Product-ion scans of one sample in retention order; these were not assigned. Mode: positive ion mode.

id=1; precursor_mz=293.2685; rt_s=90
mz            Height (%)
---------------------------
132.961       40.5
139.036       42.1
160.130       70.6
177.026       36.5
177.927       40.5
211.086       46.0
237.082       46.8
241.874       50.0
277.121       100.0
291.092       60.3

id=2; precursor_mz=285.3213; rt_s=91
mz            Height (%)
---------------------------
106.029       47.2
139.144       36.1
149.015       43.5
154.084       75.0
212.143       51.9
225.113       100.0
232.976       48.1
247.236       47.2
265.112       45.4
265.145       34.3

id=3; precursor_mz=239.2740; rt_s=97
mz            Height (%)
---------------------------
154.962       56.1
157.962       53.9
161.091       40.6
183.104       50.5
194.114       43.9
199.165       56.1
221.153       100.0

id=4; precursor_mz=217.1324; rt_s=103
mz            Height (%)
---------------------------
123.082       79.2
127.913       79.2
139.012       100.0
159.921       89.6
170.972       70.9
175.127       56.2
177.969       91.7
183.006       79.2
202.028       87.5
206.917       83.4

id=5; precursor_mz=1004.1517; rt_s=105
mz            Height (%)
---------------------------
403.168       33.7
440.881       32.7
529.018       30.7
637.356       56.4
722.897       36.6
839.836       30.7
854.642       31.7
894.959       35.6
943.988       64.4
945.001       100.0

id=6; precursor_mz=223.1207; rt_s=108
mz            Height (%)
---------------------------
141.959       52.1
148.996       43.9
157.994       54.1
170.094       41.8
171.035       70.4
180.942       41.8
182.966       50.0
182.985       100.0
202.974       54.1
207.175       46.9

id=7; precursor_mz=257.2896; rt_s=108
mz            Height (%)
---------------------------
109.100       96.0
113.963       56.0
139.118       100.0
153.100       74.0
195.169       100.0
195.917       66.0
199.083       60.0
214.981       88.0
217.938       78.0
217.988       62.0

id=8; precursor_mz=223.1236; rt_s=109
mz            Height (%)
---------------------------
107.086       48.7
109.098       46.2
141.959       96.2
159.964       56.4
182.961       51.3
184.988       65.4
205.081       50.0
207.101       57.7
221.034       79.5
221.077       100.0

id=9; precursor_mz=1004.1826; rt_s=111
mz            Height (%)
---------------------------
603.924       53.8
637.709       45.2
769.977       44.1
842.573       40.9
922.000       40.9
929.004       47.3
932.374       41.9
943.991       67.7
945.004       100.0
959.907       38.7

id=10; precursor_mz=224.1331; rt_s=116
mz            Height (%)
---------------------------
113.964       82.8
120.919       70.7
121.099       100.0
165.020       75.8
168.939       91.4
176.029       67.2
183.026       74.1
205.078       75.8
209.107       75.8
209.148       75.8

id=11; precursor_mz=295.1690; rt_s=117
mz            Height (%)
---------------------------
120.078       36.7
160.126       33.3
166.080       49.6
228.950       36.7
235.089       38.5
237.049       32.5
275.120       33.3
279.229       39.3
293.173       43.6
293.240       100.0

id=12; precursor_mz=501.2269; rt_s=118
mz            Height (%)
---------------------------
131.008       100.0
159.089       46.3
192.981       53.7
223.094       74.6
273.031       59.7
299.131       47.8
343.234       58.2
359.071       65.7
413.267       64.2
496.522       56.7

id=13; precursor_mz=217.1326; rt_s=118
mz            Height (%)
---------------------------
131.056       51.0
144.081       49.0
146.994       55.1
158.966       80.6
174.993       36.7
183.100       100.0
195.119       50.0
201.113       45.9
202.076       38.8
215.097       58.2

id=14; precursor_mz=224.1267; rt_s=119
mz            Height (%)
---------------------------
97.965        96.6
120.017       100.0
124.029       74.1
161.179       44.8
161.806       39.7
161.880       39.7
161.956       50.0
173.981       63.8
182.971       55.2
183.028       93.2

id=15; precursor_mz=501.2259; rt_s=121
mz            Height (%)
---------------------------
137.060       72.6
168.869       83.9
191.034       69.4
304.997       87.1
365.054       100.0
383.085       62.9
413.268       83.9
444.898       62.9
467.905       72.6
498.653       67.7

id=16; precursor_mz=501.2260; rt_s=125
mz            Height (%)
---------------------------
119.084       68.6
137.058       66.7
218.983       82.3
243.129       72.5
301.124       68.6
302.130       68.6
384.185       100.0
385.083       72.5
415.091       86.3
441.312       90.2

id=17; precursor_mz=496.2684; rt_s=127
mz            Height (%)
---------------------------
153.056       38.0
154.061       42.1
185.087       100.0
206.077       38.8
227.092       37.2
281.095       73.5
281.116       45.5
351.177       40.5
417.251       37.2
461.424       33.9

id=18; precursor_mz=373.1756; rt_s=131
mz            Height (%)
---------------------------
171.095       72.6
251.125       76.5
255.970       68.6
285.270       72.6
287.952       100.0
301.200       58.8
308.986       96.1
315.068       94.1
325.101       82.4
371.160       88.2

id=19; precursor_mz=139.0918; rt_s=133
mz            Height (%)
---------------------------
98.069        96.7
109.949       69.5
119.976       72.9
121.978       79.7
123.040       88.2
137.058       100.0

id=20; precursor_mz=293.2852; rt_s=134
mz            Height (%)
---------------------------
102.093       30.8
127.035       29.4
139.083       39.2
139.104       40.6
160.131       100.0
160.150       35.7
161.134       30.1
179.071       28.7
199.151       37.8
283.093       39.9

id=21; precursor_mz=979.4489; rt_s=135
mz            Height (%)
---------------------------
318.089       30.3
360.994       29.7
402.039       28.5
447.202       26.7
501.152       100.0
502.165       40.6
634.112       33.3
731.195       35.8
761.224       27.3
977.705       35.8

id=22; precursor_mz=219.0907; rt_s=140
mz            Height (%)
---------------------------
99.083        72.9
143.099       72.9
148.019       66.7
217.099       62.5
217.161       100.0

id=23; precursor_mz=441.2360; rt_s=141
mz            Height (%)
---------------------------
102.048       61.9
134.985       65.1
221.093       80.9
323.073       93.6
327.193       65.1
353.071       73.0
386.103       71.4
419.046       85.7
428.884       100.0
430.220       79.4

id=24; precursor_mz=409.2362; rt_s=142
mz            Height (%)
---------------------------
145.017       81.5
200.913       73.8
208.981       100.0
209.058       73.8
239.118       80.0
260.158       70.8
267.106       76.9
277.094       70.8
313.093       89.2
319.076       73.8

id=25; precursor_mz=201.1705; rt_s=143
mz            Height (%)
---------------------------
123.120       83.3
166.989       75.0
167.107       93.3
171.126       81.7
174.033       100.0
181.081       76.6
183.980       78.3
187.100       80.0
199.096       76.6
199.167       71.6

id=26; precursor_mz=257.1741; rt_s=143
mz            Height (%)
---------------------------
128.991       71.9
137.056       61.0
165.089       62.5
181.087       78.1
196.141       95.3
213.077       89.1
237.041       100.0
237.119       64.1
242.035       71.9
255.035       62.5

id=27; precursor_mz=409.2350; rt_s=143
mz            Height (%)
---------------------------
124.997       81.6
133.085       64.6
136.058       78.5
185.088       70.8
278.010       72.3
301.062       98.5
311.075       80.0
373.095       100.0
391.191       69.2
407.142       69.2

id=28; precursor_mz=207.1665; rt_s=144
mz            Height (%)
---------------------------
91.051        81.3
126.934       35.6
151.146       74.6
163.060       100.0
173.092       55.9
191.142       84.8
197.100       94.9
205.085       79.6

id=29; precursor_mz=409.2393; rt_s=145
mz            Height (%)
---------------------------
126.058       76.9
278.106       76.9
293.913       61.5
314.669       98.5
335.051       61.5
342.236       66.2
349.144       64.6
352.062       100.0
379.034       67.7
407.207       73.8

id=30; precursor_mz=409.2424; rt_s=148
mz            Height (%)
---------------------------
125.086       85.5
172.018       79.0
195.100       74.2
200.096       64.5
206.063       100.0
268.034       66.1
297.132       64.5
347.291       66.1
407.211       64.5
407.689       79.0

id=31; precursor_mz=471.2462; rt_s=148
mz            Height (%)
---------------------------
198.088       82.0
218.936       76.0
243.087       84.0
251.123       98.0
283.995       88.0
305.099       86.0
377.015       96.0
404.073       100.0
439.229       80.0
455.260       92.0

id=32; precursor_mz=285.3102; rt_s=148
mz            Height (%)
---------------------------
105.070       31.3
140.045       33.3
209.119       33.3
211.092       32.7
223.096       38.7
235.135       30.7
237.150       30.7
243.126       32.0
283.117       41.3
283.151       100.0

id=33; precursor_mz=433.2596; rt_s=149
mz            Height (%)
---------------------------
149.025       93.9
176.122       83.7
237.110       87.7
248.089       97.9
249.039       91.8
259.097       100.0
300.983       79.6
303.083       91.8
335.102       81.6
431.250       77.6

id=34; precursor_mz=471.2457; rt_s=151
mz            Height (%)
---------------------------
155.072       40.4
242.150       37.1
244.096       32.5
256.079       33.8
283.117       43.1
410.192       63.6
455.246       38.4
456.250       69.5
467.945       33.1
469.168       100.0

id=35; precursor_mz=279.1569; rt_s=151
mz            Height (%)
---------------------------
95.091        73.9
120.080       67.7
123.087       75.4
143.094       90.8
146.062       100.0
163.090       52.3
173.056       92.3
221.079       53.9
233.113       69.3
234.994       49.2

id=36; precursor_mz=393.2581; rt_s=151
mz            Height (%)
---------------------------
108.944       91.8
125.057       85.7
260.091       93.9
280.121       81.6
283.167       100.0
312.045       95.9
335.040       97.9
340.057       100.0
368.134       97.9
372.154       85.7

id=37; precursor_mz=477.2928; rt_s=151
mz            Height (%)
---------------------------
113.081       94.6
151.037       100.0
153.075       73.2
266.163       98.2
279.132       80.3
337.109       91.1
346.094       76.8
362.163       87.5
367.202       78.5
425.060       100.0

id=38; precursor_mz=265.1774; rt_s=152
mz            Height (%)
---------------------------
115.051       70.8
128.062       76.9
144.063       84.6
174.991       76.9
191.115       86.2
209.122       73.9
219.095       76.9
243.813       72.3
248.094       90.7
249.116       100.0

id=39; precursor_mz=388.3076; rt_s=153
mz            Height (%)
---------------------------
133.086       27.0
153.046       30.5
189.123       29.3
207.131       44.3
221.135       28.1
225.145       27.0
313.150       35.9
324.391       28.1
359.264       27.0
371.226       100.0

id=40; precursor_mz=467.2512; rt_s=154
mz            Height (%)
---------------------------
115.083       88.5
208.964       100.0
210.084       70.5
265.116       86.9
268.073       85.2
281.125       70.5
339.129       100.0
395.126       73.8
406.136       98.3
431.824       73.8

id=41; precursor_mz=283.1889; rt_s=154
mz            Height (%)
---------------------------
121.033       60.9
209.083       57.5
225.107       56.3
230.057       58.6
236.082       72.4
242.085       70.1
251.063       77.0
259.069       82.8
265.136       96.5
281.134       100.0

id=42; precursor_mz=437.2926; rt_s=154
mz            Height (%)
---------------------------
135.090       77.6
225.110       79.1
312.006       91.0
320.097       82.0
395.102       83.6
408.168       79.1
410.172       86.6
417.187       82.0
433.323       79.1
434.283       100.0

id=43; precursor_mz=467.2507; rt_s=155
mz            Height (%)
---------------------------
165.076       82.3
183.064       84.3
215.069       80.4
226.087       84.3
365.021       90.2
375.085       96.1
388.163       100.0
401.062       92.1
405.326       82.3
439.150       82.3

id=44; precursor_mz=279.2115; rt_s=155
mz            Height (%)
---------------------------
153.036       92.4
153.127       69.8
159.082       86.8
232.044       94.3
239.125       100.0
244.130       71.7
257.147       92.4
261.222       90.6
272.118       88.7
277.095       77.4

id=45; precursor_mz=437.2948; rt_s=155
mz            Height (%)
---------------------------
91.053        68.6
111.079       67.1
192.976       74.2
227.117       64.3
228.893       67.1
294.135       64.3
343.121       75.7
370.436       87.1
414.934       100.0
435.263       85.7

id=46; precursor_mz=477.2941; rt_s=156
mz            Height (%)
---------------------------
129.068       85.0
132.177       78.4
189.123       98.3
192.233       88.3
269.015       70.0
295.053       70.0
345.003       100.0
367.107       76.7
399.064       70.0
463.170       81.7

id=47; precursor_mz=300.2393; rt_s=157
mz            Height (%)
---------------------------
99.047        86.3
111.096       80.8
131.056       94.5
161.096       72.6
184.950       71.2
193.136       79.4
202.108       75.4
237.150       72.6
239.241       100.0
272.092       74.0

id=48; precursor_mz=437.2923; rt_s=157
mz            Height (%)
---------------------------
123.042       94.0
147.040       86.0
197.106       98.0
264.106       84.0
277.960       88.0
317.064       94.0
338.136       100.0
367.149       84.0
401.121       100.0
408.955       98.0

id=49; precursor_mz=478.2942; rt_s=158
mz            Height (%)
---------------------------
107.047       45.6
115.037       46.5
133.047       100.0
149.095       40.3
151.085       38.6
221.082       44.7
295.108       53.5
297.121       41.2
315.126       53.5
412.120       39.5

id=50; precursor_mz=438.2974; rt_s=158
mz            Height (%)
---------------------------
179.076       85.8
181.060       100.0
213.118       87.5
245.094       82.2
274.055       78.6
357.715       91.1
358.111       98.2
377.157       78.6
410.232       89.3
436.177       78.6

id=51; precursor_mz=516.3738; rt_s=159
mz            Height (%)
---------------------------
95.052        43.2
133.087       39.8
237.101       41.5
244.117       45.8
251.128       45.8
283.180       40.7
384.212       47.5
485.213       48.3
499.278       100.0
500.270       51.7

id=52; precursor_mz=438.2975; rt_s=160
mz            Height (%)
---------------------------
139.036       67.5
217.087       65.1
297.118       63.9
339.187       77.1
347.013       65.1
348.078       55.4
350.957       56.6
370.118       61.5
380.100       56.6
434.740       100.0

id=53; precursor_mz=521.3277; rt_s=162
mz            Height (%)
---------------------------
157.087       100.0
211.098       72.9
254.057       74.3
267.144       80.0
282.193       91.5
309.134       70.0
314.196       70.0
321.123       70.0
399.067       68.6
510.593       74.3

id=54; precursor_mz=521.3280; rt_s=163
mz            Height (%)
---------------------------
132.056       75.9
179.044       68.3
209.119       63.3
229.113       67.1
271.119       100.0
368.966       77.2
431.149       79.7
445.116       67.1
463.718       82.2
482.324       64.5

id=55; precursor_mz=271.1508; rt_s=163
mz            Height (%)
---------------------------
189.040       58.1
198.214       82.2
211.086       72.6
213.077       64.5
217.111       66.1
235.128       100.0
238.798       64.5
251.141       74.2
269.103       85.5
269.132       72.6

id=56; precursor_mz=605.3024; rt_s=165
mz            Height (%)
---------------------------
145.051       41.3
167.081       51.9
249.098       42.3
268.131       51.0
340.820       42.3
347.165       49.0
429.197       44.2
581.200       48.1
602.206       100.0
603.039       51.0

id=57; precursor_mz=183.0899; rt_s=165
mz            Height (%)
---------------------------
110.037       45.8
123.011       44.2
123.046       85.8
125.059       45.8
128.977       45.8
136.077       45.8
141.954       100.0
145.927       48.3
155.039       45.0
170.068       42.5

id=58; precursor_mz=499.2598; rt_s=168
mz            Height (%)
---------------------------
137.179       63.5
153.019       100.0
154.027       70.3
236.969       85.2
280.931       60.8
392.251       71.7
393.103       60.8
406.111       86.5
429.045       60.8
451.179       60.8

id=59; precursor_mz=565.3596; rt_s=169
mz            Height (%)
---------------------------
115.053       77.6
237.079       89.6
237.159       79.1
249.114       76.1
271.151       91.1
335.186       82.1
354.194       100.0
563.185       74.6
563.202       88.1
563.254       74.6

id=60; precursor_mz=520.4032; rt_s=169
mz            Height (%)
---------------------------
133.090       23.8
219.105       45.8
227.123       17.7
295.101       17.3
391.136       17.3
412.096       21.2
425.750       18.5
503.303       100.0
504.323       27.3
506.098       17.7

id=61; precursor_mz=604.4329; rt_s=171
mz            Height (%)
---------------------------
147.001       26.6
205.086       28.1
255.032       27.6
262.159       37.0
307.142       29.2
485.840       26.6
543.447       28.6
587.328       100.0
588.314       34.4
602.242       27.6

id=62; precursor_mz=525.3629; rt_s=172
mz            Height (%)
---------------------------
181.044       84.7
201.091       74.6
219.091       84.7
219.112       76.3
284.196       76.3
307.163       88.1
389.705       100.0
445.108       74.6
451.061       72.9
477.089       78.0

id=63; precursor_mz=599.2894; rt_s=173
mz            Height (%)
---------------------------
110.064       100.0
123.042       87.8
134.995       89.5
139.041       86.0
160.047       84.2
184.069       80.7
231.054       86.0
255.150       89.5
323.148       87.8
554.536       82.4

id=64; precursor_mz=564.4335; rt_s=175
mz            Height (%)
---------------------------
168.089       35.5
281.091       34.9
295.149       36.2
297.156       36.2
321.128       41.5
503.321       38.2
529.202       35.5
547.336       100.0
548.343       38.8
556.285       36.2

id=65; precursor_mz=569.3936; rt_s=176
mz            Height (%)
---------------------------
159.094       85.0
227.111       80.0
255.080       83.3
295.142       78.3
309.130       78.3
361.159       100.0
388.127       91.6
398.134       76.7
495.074       76.7
566.389       83.3

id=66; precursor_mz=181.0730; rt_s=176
mz            Height (%)
---------------------------
108.094       46.6
113.963       33.0
136.874       37.3
141.960       55.9
153.056       100.0
161.030       34.7
163.110       40.7
164.917       43.2
165.048       39.8
176.055       39.0

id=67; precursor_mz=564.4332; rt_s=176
mz            Height (%)
---------------------------
107.052       35.6
177.113       60.0
188.081       33.7
289.125       34.4
366.074       36.9
371.237       38.7
397.229       33.1
506.107       47.5
547.332       100.0
548.348       41.9

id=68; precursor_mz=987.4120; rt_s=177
mz            Height (%)
---------------------------
364.203       9.9
365.081       9.7
442.187       11.2
505.129       100.0
506.137       13.3
507.127       14.3
507.160       11.2
743.195       9.5
880.735       9.2
962.604       12.9

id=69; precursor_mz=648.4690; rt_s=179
mz            Height (%)
---------------------------
160.049       14.9
179.049       15.2
221.138       23.8
295.060       17.4
331.121       17.4
331.168       16.8
631.344       100.0
632.361       48.2
640.813       16.5
646.346       15.2

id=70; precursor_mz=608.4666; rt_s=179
mz            Height (%)
---------------------------
130.101       44.7
283.180       44.7
353.209       42.1
417.011       47.4
517.741       42.1
573.334       42.1
591.360       100.0
605.233       53.5
605.563       62.3
606.719       50.9

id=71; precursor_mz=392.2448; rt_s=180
mz            Height (%)
---------------------------
119.052       58.3
133.064       51.0
137.056       86.5
167.067       97.9
209.055       51.0
251.078       50.0
260.145       100.0
302.102       52.1
352.207       63.5
363.133       54.2

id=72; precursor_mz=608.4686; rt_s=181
mz            Height (%)
---------------------------
196.071       48.1
265.159       50.9
268.160       100.0
309.165       49.1
337.134       49.1
349.196       50.0
369.218       46.2
397.249       47.2
591.355       78.3
596.333       46.2

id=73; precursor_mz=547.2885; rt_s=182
mz            Height (%)
---------------------------
137.065       100.0
165.050       52.5
227.132       46.5
274.108       53.5
345.084       48.5
387.798       57.6
412.484       60.6
544.213       53.5
545.199       54.5
545.770       48.5

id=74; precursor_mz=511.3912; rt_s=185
mz            Height (%)
---------------------------
167.065       14.0
169.045       9.1
181.049       15.1
207.074       9.5
267.155       100.0
268.158       16.8
285.119       9.7
316.126       10.3
450.118       10.3
509.245       15.3

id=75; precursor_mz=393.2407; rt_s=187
mz            Height (%)
---------------------------
74.959        70.1
131.022       62.3
138.055       57.1
138.977       54.5
209.122       55.8
230.117       100.0
265.144       72.7
279.069       61.0
323.116       67.5
335.105       57.1

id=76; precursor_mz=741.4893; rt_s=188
mz            Height (%)
---------------------------
217.079       43.0
251.062       39.1
265.106       100.0
305.064       43.0
401.156       44.5
541.612       38.3
577.144       37.5
604.242       44.5
728.183       43.0
737.450       37.5

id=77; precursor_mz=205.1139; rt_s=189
mz            Height (%)
---------------------------
116.059       35.1
133.028       44.1
173.055       47.8
180.076       36.0
186.950       35.1
189.019       36.9
189.084       41.4
190.060       100.0
190.079       39.6
191.060       43.2

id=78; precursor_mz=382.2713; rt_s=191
mz            Height (%)
---------------------------
177.108       53.1
197.103       41.5
227.048       52.4
232.144       49.0
248.136       83.0
263.150       46.3
285.162       100.0
365.150       40.8
373.208       62.6
380.184       58.5

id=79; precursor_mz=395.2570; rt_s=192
mz            Height (%)
---------------------------
211.090       82.6
218.000       57.0
252.139       77.9
300.140       63.9
314.679       66.3
321.130       60.5
357.087       60.5
377.227       69.8
393.191       100.0
393.238       59.3

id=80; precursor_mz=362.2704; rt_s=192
mz            Height (%)
---------------------------
162.065       82.3
167.074       80.6
177.107       96.8
221.076       100.0
243.151       93.6
258.082       90.4
300.758       83.9
304.128       83.9
309.042       95.2
356.158       92.0

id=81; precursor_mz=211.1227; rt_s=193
mz            Height (%)
---------------------------
113.960       53.8
122.095       46.2
133.062       47.1
135.115       100.0
136.123       46.2
137.088       47.1
146.979       55.8
160.029       52.9
175.148       51.0
189.128       48.1

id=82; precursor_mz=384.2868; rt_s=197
mz            Height (%)
---------------------------
132.970       77.9
165.061       77.9
175.109       83.8
262.046       76.5
290.155       89.7
307.097       100.0
321.091       92.6
375.108       77.9
382.190       82.3
382.677       85.3

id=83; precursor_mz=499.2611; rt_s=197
mz            Height (%)
---------------------------
235.113       58.3
267.116       54.2
329.194       65.6
337.197       57.3
365.074       62.5
370.704       64.5
389.198       65.6
401.058       60.4
496.685       100.0
497.233       74.0

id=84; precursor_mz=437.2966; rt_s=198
mz            Height (%)
---------------------------
122.080       82.3
177.111       100.0
218.115       87.1
261.094       83.8
274.144       83.8
364.063       83.8
368.183       87.1
415.221       85.5
426.238       96.8
435.240       88.7

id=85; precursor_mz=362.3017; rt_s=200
mz            Height (%)
---------------------------
215.181       21.3
233.187       29.1
251.200       21.3
252.200       29.9
295.135       26.8
308.222       81.9
309.229       33.1
326.232       100.0
327.232       48.4
327.682       22.8

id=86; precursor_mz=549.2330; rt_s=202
mz            Height (%)
---------------------------
154.062       45.6
197.120       49.5
203.221       51.4
251.125       51.4
272.154       47.6
295.183       46.6
345.095       49.5
357.143       54.4
412.484       54.4
546.639       100.0

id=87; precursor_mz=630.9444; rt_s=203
mz            Height (%)
---------------------------
124.037       100.0
133.087       62.2
217.104       57.1
547.300       57.1
598.712       56.1
622.351       78.6
622.857       61.2
628.345       60.2
628.390       96.9
628.615       73.4

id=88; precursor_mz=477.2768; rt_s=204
mz            Height (%)
---------------------------
110.022       20.1
141.076       19.1
241.145       18.4
258.204       19.1
259.873       18.7
279.141       42.1
280.138       25.4
293.182       19.1
297.146       100.0
298.147       29.1

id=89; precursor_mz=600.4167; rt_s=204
mz            Height (%)
---------------------------
185.083       76.7
337.205       67.1
381.214       65.7
495.108       69.8
525.303       78.1
582.294       65.7
590.351       69.8
594.628       67.1
597.844       100.0
598.363       89.0

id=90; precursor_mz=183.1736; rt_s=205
mz            Height (%)
---------------------------
88.864        20.7
95.900        15.1
108.925       10.0
123.040       17.9
123.082       15.1
136.974       9.2
141.954       19.5
156.135       100.0
164.042       16.7
170.022       21.9

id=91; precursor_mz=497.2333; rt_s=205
mz            Height (%)
---------------------------
107.949       32.3
115.057       27.4
123.045       26.5
151.038       100.0
155.066       26.5
183.158       28.4
185.081       65.2
295.077       93.1
312.182       29.4
313.090       41.7

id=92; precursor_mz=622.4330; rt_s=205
mz            Height (%)
---------------------------
130.103       50.5
181.053       53.3
193.092       54.2
232.114       51.4
261.129       51.4
462.489       56.1
497.992       55.2
589.840       60.7
609.321       52.3
619.865       100.0

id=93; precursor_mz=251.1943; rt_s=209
mz            Height (%)
---------------------------
98.988        86.3
107.087       88.3
114.949       100.0
145.106       80.4
149.003       82.3
167.942       88.3
215.110       76.5
221.005       76.5
232.075       74.5
249.102       84.3

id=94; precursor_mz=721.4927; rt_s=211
mz            Height (%)
---------------------------
139.903       47.8
221.117       50.5
226.904       47.8
317.209       51.3
347.132       65.2
699.389       47.0
707.735       47.0
718.406       52.2
718.905       55.7
719.406       100.0

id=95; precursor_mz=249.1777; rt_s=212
mz            Height (%)
---------------------------
160.047       67.3
162.100       100.0
171.043       77.6
171.097       72.4
211.138       31.0
231.132       75.9
243.104       58.6
247.130       19.0

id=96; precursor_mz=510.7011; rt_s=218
mz            Height (%)
---------------------------
125.059       79.7
149.920       100.0
227.105       87.5
243.064       71.9
350.111       86.0
372.092       98.4
419.167       75.0
426.402       76.6
431.252       79.7
496.300       89.1

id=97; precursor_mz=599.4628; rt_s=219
mz            Height (%)
---------------------------
177.105       59.8
298.732       56.5
463.276       52.2
484.792       63.0
520.080       52.2
564.841       64.1
593.847       57.6
596.542       55.4
597.314       59.8
597.350       100.0

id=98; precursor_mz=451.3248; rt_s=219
mz            Height (%)
---------------------------
157.045       63.7
177.092       61.1
239.090       65.0
264.089       65.0
365.203       67.6
370.657       100.0
406.455       65.0
431.145       77.9
435.268       71.4
449.147       62.4

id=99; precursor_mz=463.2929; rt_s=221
mz            Height (%)
---------------------------
107.048       49.2
108.056       54.2
263.124       31.5
283.070       32.6
283.170       74.6
307.172       100.0
349.182       54.2
373.183       55.2
374.176       39.8
440.222       32.6

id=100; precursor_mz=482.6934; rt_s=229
mz            Height (%)
---------------------------
133.083       99.2
199.122       81.6
221.138       77.6
243.150       89.6
254.136       48.8
263.137       51.2
274.204       53.6
316.844       100.0
406.039       50.4
477.294       49.6

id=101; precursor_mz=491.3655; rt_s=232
mz            Height (%)
---------------------------
105.070       65.3
133.086       70.7
177.113       81.3
265.161       88.0
269.133       70.7
309.190       73.3
342.247       66.7
409.729       100.0
444.958       69.3
461.134       76.0

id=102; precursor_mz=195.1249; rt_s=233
mz            Height (%)
---------------------------
76.063        81.8
123.042       97.7
136.037       61.4
146.059       88.6
161.051       97.7
193.004       100.0

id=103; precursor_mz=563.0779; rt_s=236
mz            Height (%)
---------------------------
133.087       37.2
177.112       49.7
199.125       52.1
221.138       100.0
243.152       39.5
265.165       53.0
301.847       46.3
309.189       35.5
385.123       41.9
561.352       50.7

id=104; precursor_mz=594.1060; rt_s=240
mz            Height (%)
---------------------------
199.120       80.2
243.147       100.0
265.160       61.4
417.163       79.2
464.671       66.3
521.581       63.4
572.312       60.4
577.671       55.4
591.256       55.4
591.320       70.3

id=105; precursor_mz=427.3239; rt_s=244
mz            Height (%)
---------------------------
114.088       78.4
116.065       73.0
133.085       75.7
181.087       73.0
194.006       100.0
246.043       69.0
321.117       69.0
389.230       69.0
394.181       90.5
425.286       73.0

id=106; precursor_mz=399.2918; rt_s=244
mz            Height (%)
---------------------------
144.089       80.7
148.996       77.4
166.029       74.2
187.070       88.7
195.965       100.0
200.048       95.1
251.129       85.5
273.167       75.8
283.123       77.4
337.131       83.9

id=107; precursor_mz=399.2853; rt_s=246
mz            Height (%)
---------------------------
133.099       60.3
155.089       65.1
223.084       88.9
229.038       74.6
247.065       100.0
297.132       92.1
299.163       71.4
363.304       68.3
365.196       74.6
379.364       61.9

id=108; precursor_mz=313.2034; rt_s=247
mz            Height (%)
---------------------------
143.099       32.2
149.057       24.4
161.059       23.4
162.098       24.9
212.201       100.0
213.206       25.9
217.064       25.9
253.183       25.4
265.116       24.4
271.289       23.9

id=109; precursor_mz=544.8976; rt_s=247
mz            Height (%)
---------------------------
199.140       49.1
212.143       51.8
243.147       97.3
254.137       100.0
265.148       63.4
326.064       49.1
424.975       50.9
430.143       55.4
528.558       48.2
543.167       50.9

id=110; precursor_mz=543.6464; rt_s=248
mz            Height (%)
---------------------------
168.112       72.7
221.139       55.7
227.151       60.4
266.162       100.0
280.178       61.3
302.698       59.4
336.868       75.5
356.723       60.4
489.573       65.1
542.030       62.3

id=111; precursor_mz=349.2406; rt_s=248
mz            Height (%)
---------------------------
131.045       77.8
143.126       77.8
157.110       79.3
203.003       79.3
239.100       100.0
296.224       82.6
329.158       76.2
333.213       65.1
347.131       76.2
347.181       74.6

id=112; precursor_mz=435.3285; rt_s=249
mz            Height (%)
---------------------------
161.099       52.9
163.075       49.0
245.134       51.0
260.059       48.1
275.111       49.0
350.734       60.6
359.128       49.0
401.206       69.2
419.299       60.6
433.254       100.0

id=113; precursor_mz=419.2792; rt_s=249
mz            Height (%)
---------------------------
205.089       32.1
217.140       24.2
227.119       64.2
231.122       72.1
245.140       85.8
383.201       30.0
401.215       100.0
402.223       46.7
417.152       45.8
417.243       31.7

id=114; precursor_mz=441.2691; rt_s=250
mz            Height (%)
---------------------------
183.128       93.0
249.139       87.7
311.756       80.8
344.955       82.5
345.243       80.8
372.215       86.0
374.010       93.0
381.102       80.8
385.188       100.0
423.293       89.5

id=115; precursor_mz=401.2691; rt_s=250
mz            Height (%)
---------------------------
125.050       100.0
162.073       82.3
163.037       80.4
164.078       94.1
165.130       84.3
195.100       86.3
213.121       98.0
248.879       82.3
327.056       92.2
367.245       82.3

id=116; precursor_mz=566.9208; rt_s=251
mz            Height (%)
---------------------------
243.149       73.6
269.087       44.8
279.831       46.4
329.107       44.0
345.879       42.4
351.192       48.0
565.007       42.4
565.219       56.8
565.328       43.2
565.369       100.0

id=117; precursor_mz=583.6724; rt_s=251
mz            Height (%)
---------------------------
199.128       51.3
221.144       54.9
230.794       53.1
269.080       54.0
321.109       55.8
340.130       50.4
387.155       71.7
483.938       52.2
580.361       61.1
581.364       100.0

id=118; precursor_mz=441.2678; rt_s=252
mz            Height (%)
---------------------------
250.162       77.3
253.110       77.3
266.030       74.2
269.103       81.8
287.125       74.2
297.108       80.3
319.976       92.4
327.146       95.5
399.231       75.7
439.232       100.0

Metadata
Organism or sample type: Homo sapiens
Acquired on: maXis
Clinical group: healthy
Extract: ethanol-water (1:1)
Method: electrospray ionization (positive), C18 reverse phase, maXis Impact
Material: skin swab
Data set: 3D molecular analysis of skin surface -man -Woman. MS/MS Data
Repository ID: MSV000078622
